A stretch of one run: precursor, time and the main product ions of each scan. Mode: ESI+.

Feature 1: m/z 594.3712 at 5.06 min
104.1075 <39>
132.1016 <23>
184.0697 <14>
243.0438 <14>
303.1999 <13>
399.2108 <14>
400.2556 <13>
423.7718 <13>
429.0444 <16>
464.1555 <12>
497.4642 <15>
515.1700 <14>
533.7737 <12>
594.3644 <100>

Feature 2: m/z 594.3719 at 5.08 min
104.1078 <25>
132.0995 <11>
248.0273 <5>
261.0410 <6>
318.1671 <5>
378.3123 <5>
459.8356 <6>
493.9731 <5>
497.7843 <7>
548.7615 <5>
576.3513 <11>
577.3510 <7>
592.3387 <8>
594.3654 <100>

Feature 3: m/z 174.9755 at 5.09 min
116.9665 <18>
120.9547 <30>
122.9499 <26>
133.9767 <17>
137.9755 <17>
138.9548 <28>
140.9602 <39>
148.9408 <15>
156.0651 <16>
156.9694 <25>
158.9699 <71>
162.9618 <17>
168.9653 <27>
174.9729 <100>

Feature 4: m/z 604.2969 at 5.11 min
104.1069 <55>
105.1094 <17>
127.1172 <16>
140.9910 <19>
184.0745 <100>
258.1198 <17>
281.1802 <18>
311.0086 <19>
345.2393 <21>
384.2577 <21>
401.2905 <28>
421.2929 <21>
439.3161 <17>
519.2778 <17>

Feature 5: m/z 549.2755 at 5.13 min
185.0421 <6>
197.0836 <4>
201.0414 <4>
227.1451 <3>
331.1111 <3>
341.1237 <4>
359.1333 <6>
385.1917 <6>
387.2109 <5>
395.4843 <4>
450.9087 <3>
532.3371 <3>
547.2583 <29>
549.2676 <100>

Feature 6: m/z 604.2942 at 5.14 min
104.1084 <21>
121.1027 <23>
151.1102 <24>
171.1357 <19>
177.1549 <20>
179.1444 <23>
184.0728 <100>
302.0697 <19>
398.1087 <21>
419.2734 <25>
481.8578 <21>
504.7976 <24>
532.2487 <19>
602.3411 <22>

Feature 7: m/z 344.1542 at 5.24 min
120.0255 <26>
131.0038 <34>
146.0221 <33>
147.0340 <53>
156.0350 <100>
158.9940 <30>
228.0562 <44>
237.0672 <43>
245.0338 <30>
261.0302 <46>
263.1207 <99>
289.1483 <33>
293.0580 <31>
307.2230 <28>

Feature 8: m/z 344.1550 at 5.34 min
131.0018 <14>
135.0780 <15>
156.0374 <73>
158.9945 <22>
182.0936 <18>
201.0051 <17>
217.0383 <22>
219.0523 <25>
228.0586 <50>
263.1224 <100>
289.1477 <25>
293.0548 <85>
307.1586 <16>
311.0667 <33>

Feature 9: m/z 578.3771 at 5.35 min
104.1080 <100>
119.0853 <51>
132.1061 <51>
157.1010 <53>
275.1162 <48>
313.0685 <69>
383.2206 <48>
386.1532 <100>
391.0402 <50>
395.2189 <52>
507.1789 <54>
560.3569 <85>
576.3800 <50>
578.3757 <89>

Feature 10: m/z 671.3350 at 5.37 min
119.0861 <23>
133.1043 <22>
147.1164 <24>
149.1357 <35>
161.1328 <22>
163.0658 <23>
211.1330 <21>
215.1825 <69>
229.1900 <41>
239.1791 <41>
257.1900 <54>
275.1997 <41>
349.2381 <30>
671.3315 <100>

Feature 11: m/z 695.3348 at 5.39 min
255.0978 <5>
295.6963 <5>
356.1546 <5>
401.2123 <7>
457.2448 <5>
523.2062 <8>
533.2781 <9>
564.7461 <5>
581.8668 <5>
593.1302 <6>
598.7172 <6>
611.7994 <6>
693.5034 <6>
695.3250 <100>

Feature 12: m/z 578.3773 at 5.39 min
104.1071 <28>
132.0996 <29>
162.1348 <8>
178.1109 <19>
184.0734 <20>
204.0593 <9>
385.3278 <8>
398.3354 <8>
560.3600 <62>
560.9972 <10>
561.3636 <44>
562.3584 <16>
576.3369 <14>
578.3711 <100>

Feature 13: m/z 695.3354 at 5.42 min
104.1060 <10>
175.0343 <11>
338.0788 <9>
371.1889 <8>
375.0061 <9>
383.1625 <8>
464.8594 <11>
517.2866 <10>
529.8227 <9>
570.7681 <9>
581.1705 <8>
627.6924 <13>
693.3928 <9>
695.3286 <100>

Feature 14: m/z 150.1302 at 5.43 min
103.0628 <3>
107.0742 <11>
117.0762 <3>
119.0722 <4>
120.0808 <14>
121.0888 <3>
122.0983 <7>
134.0963 <48>
134.9392 <3>
135.1048 <100>
136.1090 <12>
138.0876 <3>
148.1111 <4>
150.1277 <15>

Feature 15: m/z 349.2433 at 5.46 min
91.0543 <32>
95.0871 <34>
105.0692 <98>
117.0683 <34>
133.1029 <52>
141.0687 <35>
145.1007 <54>
147.1169 <41>
159.1180 <59>
161.1336 <43>
169.1009 <27>
173.1343 <52>
215.1767 <100>
257.1892 <30>

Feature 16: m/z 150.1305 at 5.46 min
104.0503 <4>
105.0746 <4>
106.0673 <8>
107.0710 <3>
117.0696 <4>
120.0807 <6>
121.0827 <5>
132.0831 <4>
134.0972 <44>
134.9407 <9>
135.1041 <100>
136.1100 <22>
148.1100 <4>
150.1275 <16>

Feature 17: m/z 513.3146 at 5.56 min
107.0872 <29>
119.0873 <40>
121.1020 <24>
131.0838 <23>
133.1023 <47>
147.1167 <45>
159.1175 <50>
161.1340 <34>
171.1188 <29>
173.1315 <45>
175.1471 <52>
185.1321 <31>
241.1970 <62>
259.2049 <100>

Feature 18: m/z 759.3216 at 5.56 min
293.0554 <14>
321.0500 <100>
322.0520 <12>
335.0610 <12>
339.0602 <18>
437.0930 <31>
455.1071 <69>
456.1131 <13>
473.1232 <13>
499.0771 <10>
552.2698 <13>
658.2936 <11>
713.3064 <66>
714.3076 <21>

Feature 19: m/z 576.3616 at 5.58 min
104.1066 <100>
105.1083 <8>
132.1043 <30>
137.0979 <9>
184.0711 <9>
292.1068 <10>
349.2609 <9>
360.0092 <9>
461.1423 <12>
466.5557 <12>
468.2940 <10>
496.1427 <12>
509.2771 <12>
564.7504 <9>

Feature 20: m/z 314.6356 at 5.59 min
136.9307 <97>
138.9279 <27>
154.9418 <56>
172.9521 <43>
179.1423 <100>
192.9575 <40>
210.9680 <56>
228.9780 <31>
252.1071 <42>
261.1106 <54>
264.0585 <28>
271.1161 <38>
289.1270 <57>
303.2718 <58>

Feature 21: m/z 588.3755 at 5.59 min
104.1071 <34>
174.0267 <6>
175.1485 <7>
184.0743 <100>
185.0783 <11>
260.0564 <7>
331.2650 <35>
332.2692 <6>
387.2850 <6>
405.2998 <26>
485.2653 <8>
503.2837 <22>
570.3577 <9>
588.3684 <25>

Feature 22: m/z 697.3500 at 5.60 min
104.1080 <80>
181.1237 <37>
276.1340 <90>
313.1005 <38>
350.0685 <41>
357.1602 <41>
389.2401 <43>
423.2356 <39>
427.1588 <43>
441.3124 <56>
581.2617 <46>
628.3644 <51>
675.3275 <41>
695.3246 <100>

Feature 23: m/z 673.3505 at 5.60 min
105.0666 <20>
119.0853 <22>
121.1027 <23>
135.1183 <18>
143.0949 <22>
157.1061 <17>
159.1030 <28>
163.1524 <17>
171.1175 <20>
259.2099 <33>
277.2165 <18>
435.1715 <23>
652.4990 <18>
673.3425 <100>

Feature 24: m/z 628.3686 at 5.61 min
104.1086 <51>
176.9907 <21>
367.1929 <18>
400.8454 <17>
445.3024 <21>
507.2236 <17>
551.2762 <50>
552.2988 <19>
558.7835 <19>
569.2901 <100>
570.2875 <28>
571.2891 <25>
612.2926 <31>
613.2950 <20>

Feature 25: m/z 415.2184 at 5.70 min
110.9798 <17>
117.0710 <37>
119.0853 <100>
128.0659 <16>
135.0786 <25>
141.9900 <17>
145.1064 <23>
155.0895 <19>
159.0302 <17>
211.9636 <17>
215.1211 <17>
243.0998 <17>
368.0667 <18>
371.0470 <18>

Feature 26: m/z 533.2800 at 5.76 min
185.0399 <98>
194.0939 <67>
237.0800 <60>
262.9021 <63>
266.2753 <64>
276.9077 <64>
308.0738 <68>
318.1628 <61>
319.2251 <100>
395.7605 <62>
405.9568 <73>
423.2960 <67>
438.4355 <62>
488.3835 <61>

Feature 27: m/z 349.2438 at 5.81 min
105.0703 <58>
117.0711 <65>
121.1004 <40>
131.0865 <94>
133.1018 <70>
141.0713 <62>
145.1020 <100>
157.1020 <45>
159.1179 <73>
173.1340 <92>
175.1501 <56>
213.1639 <46>
215.1795 <67>
239.1808 <43>

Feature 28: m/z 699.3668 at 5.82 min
179.0700 <66>
187.0206 <64>
275.1189 <84>
276.1473 <91>
343.1848 <82>
352.0225 <73>
359.1716 <76>
383.1841 <90>
450.7339 <74>
476.2477 <69>
508.2198 <70>
530.2673 <100>
531.2485 <68>
533.2954 <73>

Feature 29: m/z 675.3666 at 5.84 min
105.1095 <9>
131.0880 <9>
147.1223 <17>
220.1039 <10>
343.1838 <12>
407.1375 <9>
464.7907 <11>
481.2460 <9>
535.2800 <8>
554.7497 <9>
556.2460 <9>
567.2354 <9>
591.8364 <12>
675.3610 <100>

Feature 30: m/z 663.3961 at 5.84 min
145.1016 <11>
163.1219 <11>
304.0254 <10>
315.0287 <17>
334.0037 <11>
343.1906 <100>
344.2003 <16>
383.1663 <12>
425.8436 <12>
554.7966 <11>
573.2355 <13>
574.2251 <10>
610.4755 <12>
619.2347 <11>

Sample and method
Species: Acropora yongei
Instrument: maXis
Material: coral tissue extract
Method: C18 UPLC, positive ESI, maXis Q-TOF
Extract: 70% methanol
Title: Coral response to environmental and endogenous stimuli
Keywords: coral, bleaching, growth, ontogeny
Repository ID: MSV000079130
